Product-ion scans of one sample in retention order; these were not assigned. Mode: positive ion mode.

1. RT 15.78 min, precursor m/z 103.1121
ABUNDANT (over 33%) at m/z 53.0030 61.0292.
LESS ABUNDANT (8 to 33%) at m/z 58.0659 59.0499 60.0452 60.0532 60.0815 74.0970.
LOW ABUNDANCE (up to 8%) at m/z 53.9984 54.0065 54.0110 55.0188 67.9899 72.0815 75.1005 84.0812 87.0685.

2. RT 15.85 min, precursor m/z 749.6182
ABUNDANT (over 33%) at m/z 59.0611 184.0730.
LESS ABUNDANT (8 to 33%) at m/z 60.0815 86.0970 124.9999.
LOW ABUNDANCE (up to 8%) at m/z 57.0707 67.0549 69.0704 81.0704 92.0227 95.0860 104.1074 185.0764 392.2550 449.3243 475.3407 672.5301 749.6204.

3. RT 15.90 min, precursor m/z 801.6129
ABUNDANT (over 33%) at m/z 142.0860 184.0730.
LESS ABUNDANT (8 to 33%) at m/z 86.0969 124.9997 185.0766 503.3242.
LOW ABUNDANCE (up to 8%) at m/z 60.0815 71.0736 84.0812 87.1000 98.9845 104.1072 128.0704 155.0811 186.0775 264.2680 485.3130 783.5984 784.6051.

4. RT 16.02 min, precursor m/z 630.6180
ABUNDANT (over 33%) at m/z 264.2680 630.6245.
LESS ABUNDANT (8 to 33%) at m/z 57.0707 67.0549 69.0706 79.0547 81.0704 83.0860 93.0705 95.0858 109.1013 252.2690 282.2787 390.3729 612.6072.
LOW ABUNDANCE (up to 8%) at m/z 55.0549 56.0501 70.0656 70.0692 71.0861 74.0607 82.0658 85.1017 91.0545 97.1017 107.0857 121.1013 123.1171 135.1164 138.0370 262.2519 264.2392 265.2724 392.3860 612.5159 613.6084.

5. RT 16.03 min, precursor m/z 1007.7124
ABUNDANT (over 33%) at m/z 184.0731.
LESS ABUNDANT (8 to 33%) at m/z 86.0969 124.9998 813.6832.
LOW ABUNDANCE (up to 8%) at m/z 71.0735 81.0705 98.9846 104.1071 185.0768 306.2786 647.5061 814.6851.

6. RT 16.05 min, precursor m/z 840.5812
ABUNDANT (over 33%) at m/z 116.9681 184.0731 195.0359.
LESS ABUNDANT (8 to 33%) at m/z 86.0969 646.5527.
LOW ABUNDANCE (up to 8%) at m/z 60.0452 60.0816 69.0705 71.0862 74.0607 78.0111 81.0705 83.0861 86.0605 95.0859 97.1016 104.0710 109.1014 124.9998 134.9785 152.9887 185.0767 196.0392 262.2536 280.2632 298.2293 316.2397 334.2508 348.2660 366.2772 628.5422 647.5549.

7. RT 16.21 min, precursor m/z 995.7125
ABUNDANT (over 33%) at m/z 184.0731.
LESS ABUNDANT (8 to 33%) at m/z 86.0969 124.9998 801.6832.
LOW ABUNDANCE (up to 8%) at m/z 71.0736 98.9844 104.1074 185.0769 282.2788 599.5021 802.6857.

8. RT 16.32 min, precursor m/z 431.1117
ABUNDANT (over 33%) at m/z 116.9681 195.0360 237.0826.
LESS ABUNDANT (8 to 33%) at m/z 134.9786 165.0911.
LOW ABUNDANCE (up to 8%) at m/z 92.0209 152.9890 166.0942 196.0391 196.9035 237.1070 238.0862.

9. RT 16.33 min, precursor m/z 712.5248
ABUNDANT (over 33%) at m/z 676.5477 712.5245.
LESS ABUNDANT (8 to 33%) at m/z 67.0534 69.0691 71.0846 76.0383 81.0687 83.0844 86.0224 95.0841 100.0378 102.0534 109.0995 118.0480 263.2363 324.2528 338.2683 342.2632 356.2787 378.2604 636.5552 654.5657 677.5522.
LOW ABUNDANCE (up to 8%) at m/z 74.0591 86.0283 88.0380 97.0997 114.0531 119.0837 130.0479 245.2269 262.2518 280.2630 308.2587 374.2903 622.5394.

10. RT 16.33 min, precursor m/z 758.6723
ABUNDANT (over 33%) at m/z 564.6433.
LESS ABUNDANT (8 to 33%) at m/z 184.0731 565.6468.
LOW ABUNDANCE (up to 8%) at m/z 57.0706 71.0862 85.1017 86.0969 124.9998 194.0517 284.3308 312.3623 339.2890 420.3234.

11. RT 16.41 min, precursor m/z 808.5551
ABUNDANT (over 33%) at m/z 116.9681 195.0359.
LESS ABUNDANT (8 to 33%) at m/z 316.2397 614.5263.
LOW ABUNDANCE (up to 8%) at m/z 60.0451 71.0862 81.0705 86.0971 92.0203 95.0859 134.9788 152.9888 184.0731 196.0390 224.2366 280.2626 334.2499 615.5294.

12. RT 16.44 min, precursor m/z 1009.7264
ABUNDANT (over 33%) at m/z 184.0730.
LESS ABUNDANT (8 to 33%) at m/z 86.0969 124.9997 815.6985.
LOW ABUNDANCE (up to 8%) at m/z 71.0735 98.9844 104.1073 185.0765 306.2784 307.2817 816.7015.

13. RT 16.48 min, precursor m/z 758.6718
ABUNDANT (over 33%) at m/z 184.0731 564.6437.
LESS ABUNDANT (8 to 33%) at m/z 86.0969 565.6472.
LOW ABUNDANCE (up to 8%) at m/z 57.0707 60.0815 69.0705 71.0862 81.0705 85.1017 92.0195 95.0857 124.9999 185.0764 282.2797 284.3319 312.3633 369.3523.

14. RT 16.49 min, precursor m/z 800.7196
ABUNDANT (over 33%) at m/z 184.0731 564.6436.
LESS ABUNDANT (8 to 33%) at m/z 86.0969 116.9681 195.0359 237.0825 565.6466.
LOW ABUNDANCE (up to 8%) at m/z 57.0706 60.0815 71.0861 85.1015 92.0232 104.1071 124.9998 134.9785 142.0856 284.3300 312.3625.

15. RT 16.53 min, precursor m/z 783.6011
ABUNDANT (over 33%) at m/z 142.0861 184.0731 485.3136.
LESS ABUNDANT (8 to 33%) at m/z 155.0812 503.3241 590.6589.
LOW ABUNDANCE (up to 8%) at m/z 57.0707 60.0815 67.0549 69.0705 71.0862 79.0547 81.0703 83.0859 84.0813 86.0969 92.0230 93.0702 95.0859 96.0812 98.0967 100.1123 109.1012 124.9998 143.0896 149.0593 185.0775 299.2133 308.2938 361.2739 369.3510 486.3163 504.3276 588.6434 589.6456 783.5946.

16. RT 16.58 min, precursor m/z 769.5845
ABUNDANT (over 33%) at m/z 128.0706 471.2979.
LESS ABUNDANT (8 to 33%) at m/z 141.0656 184.0730 489.3084.
LOW ABUNDANCE (up to 8%) at m/z 57.0706 60.0815 67.0548 69.0705 70.0657 71.0860 81.0339 81.0704 82.0658 83.0860 84.0814 86.0969 91.0544 92.0220 93.0702 95.0858 109.1013 113.0712 124.9995 129.0742 156.0654 173.0917 263.2370 299.2128 309.2978 310.3090 311.3133 472.3007 769.5779.

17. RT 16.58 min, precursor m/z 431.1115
ABUNDANT (over 33%) at m/z 116.9681 195.0359 237.0827.
LOW ABUNDANCE (up to 8%) at m/z 92.0233 134.9784 152.9888 165.0906 166.0944 238.0864.

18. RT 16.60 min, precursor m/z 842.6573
ABUNDANT (over 33%) at m/z 116.9681 184.0731 195.0359.
LESS ABUNDANT (8 to 33%) at m/z 86.0969.
LOW ABUNDANCE (up to 8%) at m/z 60.0815 104.1074 124.9997 134.9784 152.9889 185.0765 196.0394 264.2672.

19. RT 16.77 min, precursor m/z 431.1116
ABUNDANT (over 33%) at m/z 116.9681 195.0359 237.0826.
LOW ABUNDANCE (up to 8%) at m/z 92.0230 134.9783 152.9887 165.0908 166.0939 196.0396 238.0862.

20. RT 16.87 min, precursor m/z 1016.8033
ABUNDANT (over 33%) at m/z 308.2942 310.3098.
LESS ABUNDANT (8 to 33%) at m/z 282.2787.
LOW ABUNDANCE (up to 8%) at m/z 71.0862 79.0548 81.0704 83.0860 85.1017 91.0547 93.0703 95.0859 97.0650 97.1015 98.0603 105.0702 107.0857 109.1014 119.0856 121.1013 133.1008 135.1166 283.2812 307.2993 309.2974 311.3131 324.3255 325.3287 609.5236 611.5388 637.5570.

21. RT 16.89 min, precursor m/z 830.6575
ABUNDANT (over 33%) at m/z 116.9681 184.0731 195.0359 593.6779.
LESS ABUNDANT (8 to 33%) at m/z 86.0969 592.6746 594.6813.
LOW ABUNDANCE (up to 8%) at m/z 60.0814 65.9649 71.0861 81.0703 117.9714 124.9998 134.9785 152.9888 185.0765 196.0394 237.0823 238.0860 264.2677.

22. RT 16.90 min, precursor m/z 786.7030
ABUNDANT (over 33%) at m/z 592.6746.
LESS ABUNDANT (8 to 33%) at m/z 184.0731 593.6779.
LOW ABUNDANCE (up to 8%) at m/z 57.0706 71.0862 85.1016 86.0969 124.9998 284.3307 340.3933.

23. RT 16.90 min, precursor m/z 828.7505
ABUNDANT (over 33%) at m/z 592.6747.
LESS ABUNDANT (8 to 33%) at m/z 116.9681 184.0732 195.0359 237.0826 593.6780.
LOW ABUNDANCE (up to 8%) at m/z 71.0862 85.1017 86.0969 134.9785 284.3308 340.3933.

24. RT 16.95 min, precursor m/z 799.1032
ABUNDANT (over 33%) at m/z 217.0177.
LESS ABUNDANT (8 to 33%) at m/z 184.0731 411.0464.
LOW ABUNDANCE (up to 8%) at m/z 86.0968 125.0000 218.0209 235.0284 393.0347 412.0502.

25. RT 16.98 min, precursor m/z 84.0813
ABUNDANT (over 33%) at m/z 55.0551.
LESS ABUNDANT (8 to 33%) at m/z 53.0028.
LOW ABUNDANCE (up to 8%) at m/z 79.9346 84.0812.

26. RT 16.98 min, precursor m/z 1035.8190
ABUNDANT (over 33%) at m/z 310.3097.
LESS ABUNDANT (8 to 33%) at m/z 311.3130 627.5333 628.5367.
LOW ABUNDANCE (up to 8%) at m/z 79.0548 81.0704 83.0859 85.1016 91.0546 93.0702 95.0858 97.1016 105.0700 109.1013 119.0854 133.1009 306.2776 308.2937 324.3249 341.3038 342.3075.

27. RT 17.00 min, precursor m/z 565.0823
ABUNDANT (over 33%) at m/z 116.9681 195.0359 371.0537.
LESS ABUNDANT (8 to 33%) at m/z 329.0070.
LOW ABUNDANCE (up to 8%) at m/z 71.0862 89.0599 92.0209 118.9837 134.9784 152.9887 159.0148 161.0306 184.8556 192.8971 196.0394 268.9493 295.0006 310.9966 353.0434 372.0572.

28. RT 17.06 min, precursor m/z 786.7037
ABUNDANT (over 33%) at m/z 184.0732 592.6747.
LESS ABUNDANT (8 to 33%) at m/z 593.6778.
LOW ABUNDANCE (up to 8%) at m/z 57.0707 60.0814 71.0862 85.1017 86.0969 92.0231 116.9681 124.9998 185.0769 195.0357 284.3307 340.3928.

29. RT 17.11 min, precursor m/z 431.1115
ABUNDANT (over 33%) at m/z 116.9681 195.0359 237.0826.
LOW ABUNDANCE (up to 8%) at m/z 134.9784 152.9887 165.0904 166.0946 196.0395 238.0863.

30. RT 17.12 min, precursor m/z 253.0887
ABUNDANT (over 33%) at m/z 59.0611 108.9268 116.9681 168.9837 195.0358.
LESS ABUNDANT (8 to 33%) at m/z 126.9370 132.9628.
LOW ABUNDANCE (up to 8%) at m/z 90.9163 92.0172 92.0233 98.9847 134.9785 150.9556 150.9735 193.0025 193.0195 211.0305.

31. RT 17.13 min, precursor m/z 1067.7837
ABUNDANT (over 33%) at m/z 116.9680 195.0358.
LESS ABUNDANT (8 to 33%) at m/z 324.3253 325.3288.
LOW ABUNDANCE (up to 8%) at m/z 81.0704 88.9371 91.0546 92.0220 95.0859 117.9712 134.9780 152.9887 184.0725 196.0390 308.2934 326.3320 341.3042 627.5342 628.5381 629.5405.

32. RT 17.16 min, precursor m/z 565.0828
ABUNDANT (over 33%) at m/z 116.9681 195.0359 371.0539.
LESS ABUNDANT (8 to 33%) at m/z 329.0072.
LOW ABUNDANCE (up to 8%) at m/z 118.9837 134.9785 152.9893 159.0148 161.0307 178.0331 184.8558 192.8974 196.0401 252.9546 268.9494 295.0008 310.9961 353.0433 372.0584.

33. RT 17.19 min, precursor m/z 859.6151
ABUNDANT (over 33%) at m/z 116.9681 195.0359.
LESS ABUNDANT (8 to 33%) at m/z 184.0731.
LOW ABUNDANCE (up to 8%) at m/z 60.0815 67.0549 69.0706 81.0704 86.0970 95.0859 109.1016 124.9999 134.9785 152.9888 185.0767 196.0395 599.5035.

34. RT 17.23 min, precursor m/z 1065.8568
ABUNDANT (over 33%) at m/z 324.3256.
LESS ABUNDANT (8 to 33%) at m/z 116.9682 195.0360 627.5339.
LOW ABUNDANCE (up to 8%) at m/z 79.0549 81.0703 85.1017 91.0547 92.0213 93.0703 95.0860 105.0701 109.1016 119.0854 184.0735 203.1795 310.3095 325.3289 341.3044 628.5369.

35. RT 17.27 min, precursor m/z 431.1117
ABUNDANT (over 33%) at m/z 116.9681 195.0360 237.0827.
LOW ABUNDANCE (up to 8%) at m/z 134.9786 152.9888 165.0907 166.0943 196.0396 238.0862.

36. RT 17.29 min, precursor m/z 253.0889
ABUNDANT (over 33%) at m/z 59.0611 108.9268 116.9681 168.9838 195.0359.
LESS ABUNDANT (8 to 33%) at m/z 126.9371 132.9628.
LOW ABUNDANCE (up to 8%) at m/z 92.0235 134.9784 150.9556 150.9728 193.0030 211.0310.

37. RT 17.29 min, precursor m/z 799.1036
ABUNDANT (over 33%) at m/z 217.0177.
LESS ABUNDANT (8 to 33%) at m/z 184.0731 411.0463.
LOW ABUNDANCE (up to 8%) at m/z 86.0969 125.0000 218.0210 235.0274 393.0359.

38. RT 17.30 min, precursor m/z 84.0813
ABUNDANT (over 33%) at m/z 55.0550.
LESS ABUNDANT (8 to 33%) at m/z 53.0029 84.0813.
LOW ABUNDANCE (up to 8%) at m/z 64.9897 68.0695.

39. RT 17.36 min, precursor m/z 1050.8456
ABUNDANT (over 33%) at m/z 324.3255.
LESS ABUNDANT (8 to 33%) at m/z 325.3288 629.5490.
LOW ABUNDANCE (up to 8%) at m/z 79.0549 81.0703 83.0860 85.1017 91.0547 93.0703 95.0859 97.1017 100.1124 107.0859 109.1014 121.1013 611.5346 630.5538.

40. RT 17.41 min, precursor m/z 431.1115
ABUNDANT (over 33%) at m/z 116.9681 195.0359 237.0825.
LOW ABUNDANCE (up to 8%) at m/z 92.0199 134.9783 152.9887 165.0908 166.0942 196.0395 238.0862.

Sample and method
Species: Homo sapiens
Acquired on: Q-Exactive MS
Study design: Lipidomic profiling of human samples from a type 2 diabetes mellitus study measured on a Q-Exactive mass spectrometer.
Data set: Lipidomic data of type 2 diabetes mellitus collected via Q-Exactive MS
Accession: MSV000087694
